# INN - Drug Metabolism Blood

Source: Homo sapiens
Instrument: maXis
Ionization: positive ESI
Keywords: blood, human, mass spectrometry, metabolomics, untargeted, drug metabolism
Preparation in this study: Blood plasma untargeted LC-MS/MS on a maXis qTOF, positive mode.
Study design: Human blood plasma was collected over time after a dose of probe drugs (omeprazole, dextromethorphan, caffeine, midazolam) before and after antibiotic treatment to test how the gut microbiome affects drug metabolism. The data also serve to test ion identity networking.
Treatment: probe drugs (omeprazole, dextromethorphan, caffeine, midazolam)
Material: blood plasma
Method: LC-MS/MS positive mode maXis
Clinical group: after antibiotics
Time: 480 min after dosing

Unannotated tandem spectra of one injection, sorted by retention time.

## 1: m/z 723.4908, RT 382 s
[
685.437|100
686.437|30
663.458|12
607.390|7
551.327|5
664.461|4
585.526|3
687.452|3
495.267|3
439.199|2
608.389|2
552.322|2
586.526|2
337.283|1
361.262|1
685.334|1
364.272|1
495.221|1
583.489|1
]

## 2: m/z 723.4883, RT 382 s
[
685.436|100
686.438|31
663.455|10
551.328|7
585.528|7
687.443|6
664.451|6
607.389|6
439.199|3
665.461|2
703.446|2
495.264|2
496.271|2
440.201|2
685.313|2
608.395|2
552.332|1
251.038|1
688.443|1
721.606|1
]

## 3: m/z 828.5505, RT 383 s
[
828.560|100
645.482|28
184.071|22
769.488|19
623.521|18
646.495|13
264.266|12
808.665|12
146.982|11
685.449|11
165.109|10
646.608|10
770.479|10
770.526|10
166.110|9
784.704|8
223.157|8
166.092|8
271.235|8
127.049|7
520.990|7
691.332|7
]

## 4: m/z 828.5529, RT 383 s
[
828.561|100
645.482|63
769.485|33
184.072|24
808.664|22
646.476|12
685.411|12
743.348|11
646.593|10
628.605|10
282.283|9
337.198|9
683.098|9
770.472|9
165.110|9
146.981|8
513.233|8
163.098|8
225.062|8
493.350|8
526.791|8
166.117|8
]

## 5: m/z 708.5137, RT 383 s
[
663.456|100
708.520|64
607.387|62
664.459|40
184.070|30
439.200|30
551.328|25
608.391|24
495.266|13
625.427|11
142.940|11
146.982|11
402.732|11
496.277|10
172.980|10
552.328|9
705.456|9
297.185|9
532.667|9
586.335|9
666.019|9
137.009|9
]

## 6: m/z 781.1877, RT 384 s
[
184.072|100
781.190|62
431.086|8
778.549|8
355.064|6
185.073|6
373.089|4
116.082|4
356.072|4
779.522|4
299.057|4
371.099|3
447.116|3
372.093|3
446.122|3
361.028|3
281.048|3
124.087|3
297.081|3
359.045|3
357.070|2
664.464|2
]

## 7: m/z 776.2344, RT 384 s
[
184.074|100
371.101|48
355.069|47
299.061|20
223.063|19
297.082|15
281.048|14
372.106|13
446.122|12
359.031|11
445.120|11
356.072|10
341.017|10
298.089|10
429.090|9
729.490|8
503.117|8
774.534|8
357.068|8
266.996|7
113.069|7
282.056|7
]

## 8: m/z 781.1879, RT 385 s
[
184.072|100
781.189|79
372.099|10
356.068|10
373.095|9
355.068|7
185.077|6
445.129|6
778.532|6
371.099|6
357.068|5
779.550|5
124.086|4
431.086|4
299.058|3
358.068|3
186.077|3
446.128|3
504.112|3
167.054|3
298.080|2
559.515|2
]

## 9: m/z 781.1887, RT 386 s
[
184.072|100
781.192|59
778.541|8
185.075|6
371.100|5
355.069|5
372.109|4
357.059|4
373.101|4
299.060|4
224.064|3
504.099|3
665.506|3
356.070|3
299.103|3
341.016|3
340.969|3
186.073|3
506.117|3
223.057|3
124.084|2
430.094|2
]

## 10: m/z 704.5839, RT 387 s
[
184.070|100
663.451|23
551.328|20
701.555|17
495.259|16
338.278|13
337.266|12
552.327|9
664.464|9
383.133|8
607.373|8
701.409|7
185.073|7
439.212|7
302.211|7
607.418|6
327.082|6
99.038|6
704.580|6
560.542|6
97.067|5
279.268|5
]

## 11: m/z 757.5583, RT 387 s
[
184.072|100
612.551|16
757.552|15
186.078|11
689.444|7
609.910|7
86.093|6
132.090|5
593.493|5
724.465|5
754.518|5
185.077|5
208.027|5
617.446|5
318.982|5
611.544|5
638.470|5
499.100|4
174.009|4
426.857|4
552.789|4
575.402|4
]

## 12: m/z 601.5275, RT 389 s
[
601.529|100
599.472|13
452.816|13
483.365|10
599.414|10
483.399|9
277.069|9
299.264|9
598.465|9
269.077|9
283.260|8
377.990|8
522.002|8
581.438|8
449.732|8
329.840|8
424.938|8
222.131|7
268.997|7
387.764|7
290.833|7
157.003|7
]

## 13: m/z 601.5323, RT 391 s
[
601.530|100
540.395|19
322.154|17
519.367|13
313.276|12
554.703|12
322.237|11
175.109|11
245.960|11
254.822|11
599.501|11
599.348|11
210.985|10
395.926|10
452.381|10
557.490|10
489.422|9
500.763|9
296.857|9
337.266|9
236.227|9
559.523|9
]

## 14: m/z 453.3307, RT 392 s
[
187.036|100
80.958|17
82.943|16
107.965|15
196.996|15
199.030|15
359.057|15
395.167|14
391.949|13
269.146|12
413.170|12
434.267|12
242.855|12
300.806|12
451.202|12
237.138|11
314.750|11
396.169|11
216.915|10
226.211|10
447.952|10
450.991|10
]

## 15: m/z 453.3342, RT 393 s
[
453.336|100
187.037|75
436.410|8
188.041|7
279.107|6
125.020|5
337.200|5
256.141|5
284.819|5
451.229|5
265.868|4
324.964|4
82.938|4
277.183|4
287.159|4
184.136|4
230.956|4
450.361|4
328.979|3
280.056|3
396.705|3
277.014|3
]

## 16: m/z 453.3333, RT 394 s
[
187.036|100
453.334|78
188.040|12
436.415|7
335.803|6
285.108|5
254.834|5
436.372|5
311.082|4
347.109|4
417.404|4
204.995|4
323.015|4
332.300|4
237.999|4
390.978|4
124.065|3
203.993|3
323.934|3
341.296|3
395.168|3
450.285|3
]

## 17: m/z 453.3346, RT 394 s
[
453.333|100
187.036|74
188.040|13
107.965|4
118.085|3
173.016|3
282.218|3
282.925|3
185.894|2
284.755|2
205.044|2
349.160|2
436.416|2
141.052|2
433.405|2
82.944|2
398.034|2
175.034|2
178.998|2
257.997|2
284.907|2
320.901|2
]

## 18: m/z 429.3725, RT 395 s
[
429.377|100
165.092|55
191.104|26
219.140|25
178.091|20
137.093|17
233.898|15
258.996|14
427.300|14
137.060|13
90.975|13
167.072|13
191.901|13
193.120|12
99.119|10
205.117|10
427.253|10
402.342|10
158.962|10
229.197|10
111.116|9
151.143|9
]

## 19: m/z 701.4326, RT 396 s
[
184.072|100
337.274|17
701.432|16
364.261|10
365.264|6
560.888|6
439.000|5
559.510|5
560.513|5
125.005|5
567.278|4
643.523|4
431.077|4
616.993|4
175.149|4
585.229|4
399.206|4
338.259|3
410.729|3
699.534|3
283.839|3
80.951|3
]

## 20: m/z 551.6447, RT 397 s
[
298.342|100
548.484|98
281.301|78
549.375|78
364.782|70
236.072|67
323.132|62
307.227|53
497.383|52
505.116|42
121.105|41
363.368|41
82.945|37
501.452|37
547.966|36
212.095|34
317.224|34
427.061|34
514.024|33
216.919|31
312.756|31
513.151|30
]

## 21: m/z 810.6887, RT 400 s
[
184.072|100
807.573|33
806.569|23
808.577|10
185.077|8
264.268|3
630.623|3
807.656|3
792.675|2
124.999|2
793.707|2
808.661|1
631.623|1
]

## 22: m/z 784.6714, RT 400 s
[
184.072|100
782.575|33
185.075|15
766.653|7
164.008|6
641.507|6
604.602|6
264.264|6
781.559|5
586.590|4
339.150|4
127.003|4
264.293|4
649.521|4
782.468|4
124.082|4
408.789|4
104.104|3
160.033|3
176.076|3
186.075|3
399.876|3
]

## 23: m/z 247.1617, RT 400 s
[
124.086|100
125.089|16
247.166|12
207.144|5
235.895|4
207.022|4
124.059|3
80.936|3
206.139|3
234.857|3
245.171|3
165.115|2
]

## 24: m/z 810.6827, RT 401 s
[
184.072|100
806.572|26
807.576|25
808.572|9
185.075|6
792.683|5
630.615|4
806.656|4
264.267|3
808.647|2
265.272|2
793.672|2
86.097|2
613.612|1
641.520|1
282.275|1
795.663|1
631.647|1
]

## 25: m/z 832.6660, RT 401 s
[
828.560|100
829.553|75
769.479|63
832.667|61
184.072|46
645.484|43
646.493|35
830.553|31
770.479|30
146.982|11
624.522|11
771.463|11
521.715|9
647.484|9
648.495|8
623.514|8
326.772|7
770.569|7
156.184|7
188.111|6
641.445|6
598.321|6
]

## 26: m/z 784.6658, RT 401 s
[
184.072|100
782.580|32
264.268|24
185.078|21
604.591|19
766.656|13
265.272|11
767.664|9
615.495|8
725.587|5
641.508|5
138.919|5
282.911|4
86.096|4
781.203|4
254.888|4
101.077|4
282.281|4
503.072|4
667.497|4
764.693|4
298.863|4
]

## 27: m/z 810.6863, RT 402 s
[
184.072|100
807.576|25
806.572|18
808.579|13
185.073|7
792.673|6
264.266|3
630.622|3
806.638|3
631.624|2
793.684|2
186.077|2
265.271|2
641.513|2
125.002|1
808.650|1
282.277|1
794.682|1
612.605|1
613.625|1
]

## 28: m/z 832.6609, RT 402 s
[
829.556|100
828.552|98
832.666|75
184.072|45
830.568|41
645.480|38
769.483|36
770.476|32
646.492|27
146.979|21
86.095|19
771.494|9
830.483|8
647.516|7
285.910|7
623.491|7
200.126|6
778.565|6
694.433|6
124.995|6
487.213|5
150.928|5
]

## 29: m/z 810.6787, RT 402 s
[
184.073|100
807.571|42
806.572|30
808.578|18
185.077|7
792.669|7
264.269|7
806.649|6
793.674|5
630.613|5
641.511|4
631.621|3
808.653|3
186.079|2
794.672|2
642.521|2
252.266|2
265.271|2
615.525|1
496.328|1
632.614|1
282.273|1
]

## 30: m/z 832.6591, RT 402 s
[
829.556|100
832.660|82
828.550|75
184.072|58
646.484|34
645.482|34
830.558|32
769.480|29
770.497|19
647.498|16
151.150|7
646.432|6
342.941|6
146.984|6
642.517|6
830.325|6
182.890|5
369.189|5
515.234|5
641.531|5
332.840|5
225.042|5
]

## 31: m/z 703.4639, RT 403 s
[
184.072|100
337.274|24
701.422|17
703.460|16
355.065|11
185.068|10
80.947|9
335.881|8
641.500|8
124.997|8
477.760|8
158.079|7
369.337|7
701.105|6
90.978|6
365.258|6
349.835|5
419.155|5
467.319|5
642.512|5
661.421|5
365.804|5
]

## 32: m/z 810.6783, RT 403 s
[
184.072|100
807.569|21
806.569|14
185.075|14
264.269|8
808.577|7
630.617|6
792.677|6
807.653|5
806.640|4
808.662|2
641.517|2
793.681|2
642.519|2
631.629|2
107.968|1
349.339|1
265.264|1
773.341|1
266.853|1
135.119|1
614.616|1
]

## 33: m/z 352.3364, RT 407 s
[
329.324|100
352.336|53
330.322|19
93.037|18
75.028|18
97.103|11
129.106|9
115.092|9
124.045|9
161.135|9
295.087|9
264.250|8
328.312|8
350.282|8
259.238|8
154.985|7
196.129|7
327.310|7
126.027|7
311.311|7
330.356|7
344.914|7
]

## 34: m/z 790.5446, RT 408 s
[
790.539|100
747.500|21
184.070|21
649.501|17
650.510|17
768.650|15
451.299|14
452.725|13
653.460|12
649.355|12
731.540|12
254.280|11
256.822|11
643.265|11
120.965|10
179.066|10
757.597|10
347.927|10
418.795|10
163.999|10
286.977|10
642.023|9
]

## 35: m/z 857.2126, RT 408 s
[
855.212|100
857.208|74
854.573|10
447.104|9
389.964|8
374.106|8
448.131|7
284.055|7
355.067|7
371.097|7
594.931|6
299.067|6
850.839|6
184.069|6
301.051|6
431.090|6
630.614|6
691.013|5
167.044|5
357.004|5
853.598|5
157.084|5
]

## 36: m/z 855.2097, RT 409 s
[
855.213|100
371.106|44
373.097|31
355.068|28
447.122|27
357.067|18
446.131|14
445.126|14
223.062|12
372.106|11
297.082|10
224.064|10
431.081|9
301.055|9
637.750|9
448.107|9
374.108|9
282.051|8
680.514|8
299.065|8
570.784|8
795.513|8
]

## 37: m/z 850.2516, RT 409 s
[
355.071|100
371.099|74
429.086|47
299.061|47
445.125|46
356.073|33
372.099|31
281.051|22
816.225|21
358.067|19
519.107|17
430.098|17
297.083|16
373.093|15
447.120|15
647.549|15
357.067|14
223.056|14
267.001|12
448.109|11
632.106|10
282.053|10
]

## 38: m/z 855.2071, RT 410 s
[
855.207|100
371.100|21
356.068|21
372.103|16
355.065|15
445.129|15
373.100|13
359.026|7
359.061|7
149.040|6
284.053|6
147.069|6
556.741|6
430.086|6
268.988|6
400.905|6
709.456|5
725.549|5
279.154|5
90.977|4
515.081|4
699.569|4
]

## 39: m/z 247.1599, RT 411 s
[
124.087|100
165.113|12
125.089|11
80.946|6
189.116|5
230.138|5
237.891|4
107.969|4
163.958|3
189.051|3
118.969|3
207.140|2
]

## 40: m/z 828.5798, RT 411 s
[
769.479|100
645.482|90
646.498|81
770.486|63
184.070|55
623.504|34
771.476|20
647.490|13
239.234|12
384.737|11
218.061|11
513.117|11
305.975|9
440.889|9
746.725|9
221.958|9
547.721|9
769.965|9
146.979|8
397.021|8
524.319|8
787.254|8
]

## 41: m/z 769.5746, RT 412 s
[
627.534|100
628.536|44
341.305|24
203.174|7
629.543|6
137.131|6
330.275|5
121.106|5
699.405|5
729.483|5
269.219|5
747.581|5
765.517|5
628.473|5
701.049|5
249.126|4
319.338|4
429.773|4
298.217|4
342.303|4
766.632|4
630.092|4
]

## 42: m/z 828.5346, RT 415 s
[
769.473|100
645.486|81
770.485|59
646.490|52
623.497|26
771.480|25
647.490|21
146.982|20
513.240|18
184.068|18
787.724|17
569.842|12
648.510|12
181.102|10
286.988|10
331.994|10
824.516|10
272.974|10
597.406|10
645.419|10
656.407|10
826.668|10
]

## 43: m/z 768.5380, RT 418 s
[
627.535|100
628.542|48
341.303|27
768.547|24
629.547|11
361.269|8
625.527|7
641.507|6
184.078|5
536.531|5
667.181|5
350.811|5
669.489|5
591.484|5
137.135|5
287.235|5
603.497|5
80.950|4
534.059|4
557.771|4
147.064|4
642.515|4
]

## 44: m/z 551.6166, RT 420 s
[
80.948|100
183.019|48
232.108|47
313.185|39
118.970|37
307.158|36
298.341|35
90.975|29
313.937|29
338.958|29
349.901|29
456.777|29
330.821|28
382.304|28
317.113|27
548.523|25
443.983|24
393.832|23
549.344|23
296.326|22
132.987|21
235.095|21
]

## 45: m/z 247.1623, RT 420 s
[
124.087|100
80.948|17
206.136|6
200.091|6
143.018|5
123.903|4
189.117|4
]

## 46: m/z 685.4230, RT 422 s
[
683.596|100
292.889|79
339.141|77
156.989|75
165.118|68
226.937|64
280.160|64
427.192|63
580.779|63
387.169|61
519.262|61
666.475|61
497.022|59
120.002|54
431.098|54
656.760|54
683.421|54
276.809|52
285.836|52
471.381|52
196.856|50
330.093|48
]

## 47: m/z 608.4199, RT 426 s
[
608.416|100
80.949|13
605.527|12
190.899|11
310.311|10
322.975|10
605.438|10
400.992|9
218.916|9
381.211|9
420.154|9
504.959|9
158.993|9
286.781|9
436.971|9
446.702|9
567.402|8
168.183|8
192.139|8
216.932|8
464.307|7
439.934|7
]

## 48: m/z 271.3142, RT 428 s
[
271.318|100
254.249|68
157.026|38
179.784|32
201.078|21
]

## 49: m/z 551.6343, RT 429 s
[
551.632|100
161.016|16
207.024|13
282.173|10
356.032|10
437.196|10
206.868|10
341.890|9
90.979|9
185.108|9
343.863|9
80.947|8
389.214|8
549.481|8
307.149|8
477.255|8
96.921|8
478.342|8
549.036|8
297.235|7
343.001|7
237.041|7
]

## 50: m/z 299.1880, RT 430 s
[
90.975|100
203.958|89
269.034|59
]

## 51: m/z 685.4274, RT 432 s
[
685.438|100
429.089|19
341.020|12
305.211|10
356.059|9
342.796|8
683.367|8
249.109|7
430.064|7
430.096|7
431.094|7
496.260|7
359.025|7
660.049|7
682.500|7
198.857|6
198.957|6
629.513|6
636.631|6
683.647|6
227.992|6
258.923|6
]

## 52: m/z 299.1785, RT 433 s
[
299.182|100
80.947|20
297.241|18
253.180|10
90.976|9
257.120|7
284.170|7
260.083|6
252.044|6
]

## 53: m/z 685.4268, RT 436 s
[
685.431|100
216.919|11
429.094|11
430.116|10
341.004|7
513.961|7
682.721|7
360.031|6
294.933|6
303.854|6
683.431|6
133.978|5
196.867|5
307.140|5
316.186|5
519.998|5
185.965|5
584.171|5
604.973|5
359.021|5
541.924|5
260.957|5
]

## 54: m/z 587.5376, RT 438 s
[
80.948|100
470.100|60
248.861|58
257.952|55
299.153|55
215.135|53
289.901|53
344.860|52
585.236|52
300.793|50
236.902|47
336.351|47
142.941|45
186.936|45
316.914|44
528.264|42
585.537|42
97.065|39
364.848|39
291.877|37
272.860|35
280.946|35
]

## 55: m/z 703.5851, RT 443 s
[
184.074|100
703.585|15
216.919|6
314.003|6
388.990|5
264.266|5
615.868|5
369.851|4
185.072|4
343.221|4
84.087|4
439.217|4
501.819|4
158.956|4
301.144|4
363.827|4
124.999|4
636.740|4
683.547|4
503.497|4
612.937|4
701.479|4
]

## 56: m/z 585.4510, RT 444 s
[
585.450|100
200.862|59
163.116|42
347.186|40
234.972|36
344.772|36
462.541|35
286.855|34
378.135|33
256.265|30
476.855|30
244.164|29
271.888|27
352.809|27
369.075|27
285.808|25
371.167|24
583.274|24
329.086|22
582.244|20
583.227|20
]

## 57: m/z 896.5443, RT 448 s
[
828.551|100
896.545|55
769.478|34
829.556|27
645.485|22
830.562|18
226.952|15
646.490|12
146.983|10
692.844|10
336.922|9
216.926|9
488.887|8
158.962|7
770.481|7
725.536|7
362.932|6
624.827|6
756.798|6
558.888|5
218.915|5
232.920|5
]

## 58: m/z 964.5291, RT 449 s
[
828.551|100
226.951|56
829.564|42
769.481|32
216.923|27
645.487|24
362.921|19
420.886|19
140.044|18
692.815|17
770.471|14
556.866|13
336.923|13
298.975|12
760.807|12
896.543|11
241.952|11
917.463|11
352.908|11
428.867|11
222.860|10
430.917|10
]

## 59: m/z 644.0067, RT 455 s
[
644.015|100
517.860|16
268.207|13
566.402|13
541.628|13
609.298|12
250.938|12
332.999|12
570.368|11
392.868|11
595.667|11
452.539|11
346.137|10
581.703|9
469.841|9
540.807|9
488.160|8
432.744|7
477.040|7
520.747|6
247.892|6
480.749|6
]

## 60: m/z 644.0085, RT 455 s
[
644.014|100
354.782|13
445.786|11
486.747|10
601.175|10
376.850|10
627.662|8
194.862|8
211.905|8
323.754|8
218.864|8
428.832|7
401.904|7
282.893|7
551.249|7
640.053|7
271.886|6
549.123|5
565.721|5
357.755|5
530.750|5
615.752|5
]
